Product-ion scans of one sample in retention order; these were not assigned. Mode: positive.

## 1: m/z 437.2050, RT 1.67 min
mz,intensity
290.1154,14
275.2005,11
272.1552,14
266.0830,14
255.1440,13
253.1152,13
253.0836,11
247.1480,15
244.1289,100
243.1298,11
243.0368,17
241.1130,16
238.9017,16
237.1046,13
229.1374,11
211.9297,15
210.0585,15
207.1093,21
204.0686,11
201.1288,11
193.1022,16
169.1332,22
169.0224,11
158.9929,11
158.0818,11
157.7995,17
156.0786,11
147.0810,17
145.9277,13
136.0729,27
131.0019,13
130.0473,13
129.1021,11
102.0537,12
101.0660,11
86.0944,13

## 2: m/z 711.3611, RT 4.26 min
mz,intensity
708.3685,17
698.3889,19
673.3402,17
617.3206,24
616.2451,17
599.3067,31
576.2881,17
527.1069,18
440.2484,34
429.2199,27
428.2169,84
411.1904,18
395.2263,29
391.2342,16
386.2044,36
385.6928,31
331.1590,50
330.1281,17
323.1722,18
316.1797,17
312.1805,20
244.1298,100
242.0787,19
231.1141,16
230.1522,24
230.1135,18
229.1548,67
226.1185,28
215.1435,20
214.1197,25
213.1414,19
212.1046,24
186.1202,18
177.0264,16
120.0808,25
116.0758,17

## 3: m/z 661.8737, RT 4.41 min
mz,intensity
594.3617,9
585.3355,6
583.3241,8
575.7171,7
569.1791,7
553.8117,5
542.8446,5
497.3085,8
496.3115,14
489.1706,6
488.7179,6
469.2338,7
455.2709,7
399.2456,9
397.2419,9
396.2759,6
393.2557,6
365.2152,7
344.1884,6
300.2013,6
246.1183,19
245.1143,100
244.1275,14
243.1454,8
242.1499,8
234.1265,7
230.1136,11
229.1538,11
226.1173,7
222.1235,9
201.1222,10
198.0900,6
185.1645,5
116.0724,6
114.0742,5
101.0661,6

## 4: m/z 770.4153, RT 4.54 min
mz,intensity
770.4103,10
758.3163,7
693.7990,7
655.2576,8
619.7262,7
610.8016,6
583.2675,7
572.3062,7
510.3434,7
510.2087,7
487.2151,6
476.2314,7
475.2423,7
475.0891,7
474.2396,23
473.2361,100
441.2007,7
401.0989,8
395.2353,13
383.2009,10
377.1836,7
376.1941,10
361.1633,8
360.1603,10
342.1546,9
327.1834,7
323.1436,7
314.1608,8
312.1295,9
295.1536,7
279.1455,7
229.1386,13
199.1577,7
199.1308,9
174.7889,7
171.1352,10

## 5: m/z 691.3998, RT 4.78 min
mz,intensity
685.3366,16
586.3377,18
584.3280,35
583.3241,66
573.3600,18
555.3198,30
554.3288,14
524.8309,15
524.3243,19
523.8749,13
514.8008,14
474.2796,23
462.6965,16
460.7828,16
455.2605,20
416.2339,21
380.1721,16
355.1553,15
352.6720,13
344.2448,17
344.1807,100
342.1790,33
341.1976,22
326.1675,35
314.2062,18
247.1391,14
245.1239,24
231.1187,16
229.1173,20
228.1035,19
227.1007,27
214.1406,17
211.2357,13
199.1062,40
118.0889,18
116.0766,13

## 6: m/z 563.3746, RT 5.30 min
mz,intensity
563.3804,100
530.7729,9
516.7379,12
502.0132,9
500.8869,9
499.0867,9
432.0241,9
405.9603,10
380.9556,9
368.7552,10
360.1518,9
357.0274,9
356.0964,12
354.9117,13
353.3595,10
348.1324,10
340.0128,11
336.0581,10
328.2363,13
318.9673,8
316.2394,14
314.9186,10
303.1284,9
290.1866,11
275.8078,11
240.9341,11
226.9820,15
222.8856,13
216.1205,12
143.0935,12
119.0901,13
110.1237,9
107.9525,12
103.0765,13
102.0899,10
97.9882,14

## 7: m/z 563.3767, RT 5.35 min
mz,intensity
563.3752,100
561.2142,8
560.2461,10
554.4017,12
521.1173,7
488.5732,8
487.1901,8
485.0424,7
472.2949,11
471.3367,8
461.3297,7
434.0100,7
433.2029,9
415.9669,6
410.9747,9
410.9384,7
406.9586,7
406.1609,6
398.8941,10
392.4447,9
383.1941,7
377.1359,11
364.7086,9
358.2645,11
350.0194,13
343.8986,8
296.2015,8
295.1760,7
261.2190,9
233.0178,8
227.1080,9
223.1353,9
169.1337,7
157.0240,10
140.8907,11
129.0932,10

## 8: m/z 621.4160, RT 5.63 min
mz,intensity
621.4184,100
613.7104,9
558.2181,8
557.0680,10
541.0106,10
540.0185,9
528.4992,11
504.7116,9
495.7438,8
477.5062,11
476.0087,7
439.8272,9
429.2644,8
414.1037,8
402.9978,8
398.0249,9
393.9583,9
328.9679,10
310.0552,8
309.9992,9
308.2237,8
307.1671,7
305.0455,11
303.9320,7
289.1852,11
282.2798,7
281.1954,7
248.0710,9
247.0294,8
179.0048,7
174.1105,8
173.1254,10
131.0020,18
120.0836,9
114.0573,9
93.0095,8

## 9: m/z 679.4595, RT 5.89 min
mz,intensity
679.4635,100
639.3151,6
620.0801,6
602.1044,6
587.2511,6
577.3787,6
576.0086,8
553.4006,6
545.9109,10
545.1169,7
529.1258,9
525.0228,7
514.9098,6
488.2437,6
485.3577,7
467.0776,7
466.1372,7
427.0516,6
419.4366,5
376.6921,7
365.7801,9
360.9977,7
349.1460,13
347.1764,6
334.1951,7
327.0419,8
326.8586,6
293.2324,7
234.1784,8
233.1726,7
214.1584,7
213.0833,7
174.0579,8
151.0147,11
149.0214,11
135.0811,6

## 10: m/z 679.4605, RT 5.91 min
mz,intensity
679.4601,100
634.4438,4
623.2275,6
604.2917,4
593.9131,6
587.0343,6
586.0425,4
571.9746,5
552.9377,4
542.9886,4
530.8145,6
529.0161,5
528.5635,5
485.1388,5
479.0194,8
472.0530,4
433.9728,4
409.1190,6
403.9564,4
371.2371,4
371.1605,4
365.0049,4
333.1312,4
302.9522,5
279.0197,5
273.0647,8
272.9530,4
213.1617,5
187.1137,5
166.9845,6
151.0117,4
149.0227,5
136.0787,6
131.1727,5
118.0922,4
89.0571,5

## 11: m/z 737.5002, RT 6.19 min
mz,intensity
737.4989,100
656.8241,7
655.0676,8
653.0035,10
647.3112,7
644.0098,9
626.8350,9
625.0097,11
549.9401,10
543.1548,7
539.0677,10
532.9504,9
531.0750,8
505.2296,7
501.0158,6
497.0103,8
490.0194,13
479.9722,8
471.1546,7
464.3615,14
453.1761,7
450.8558,10
439.7353,12
438.1953,9
437.2032,11
414.0468,10
413.2463,7
345.1713,8
287.1805,7
278.7936,7
242.1792,8
205.0382,12
192.0430,8
172.0285,11
129.1134,10
117.0919,8

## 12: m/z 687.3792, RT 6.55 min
mz,intensity
657.2936,4
647.1398,4
613.3710,5
516.0155,4
467.3225,5
439.1273,4
428.0628,5
413.2710,5
412.1984,4
411.9062,4
411.1944,7
410.1929,10
409.1896,100
401.1803,4
393.2209,5
390.1443,4
375.2466,5
373.0203,4
371.1605,6
356.4344,4
353.1625,11
345.1898,4
337.1452,4
337.1022,4
336.1573,8
336.0183,5
335.1542,23
329.1664,5
326.1437,6
323.1564,6
318.1440,4
317.1404,8
306.1786,5
293.1167,4
255.0612,5
229.1527,4

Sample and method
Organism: Pseudomonas aeruginosa
Mass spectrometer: maXis
Preparation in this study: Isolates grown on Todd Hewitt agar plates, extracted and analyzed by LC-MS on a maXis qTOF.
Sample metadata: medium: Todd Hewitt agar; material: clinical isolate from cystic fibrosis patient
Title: CF Strains Todd Hewitt Agar
Repository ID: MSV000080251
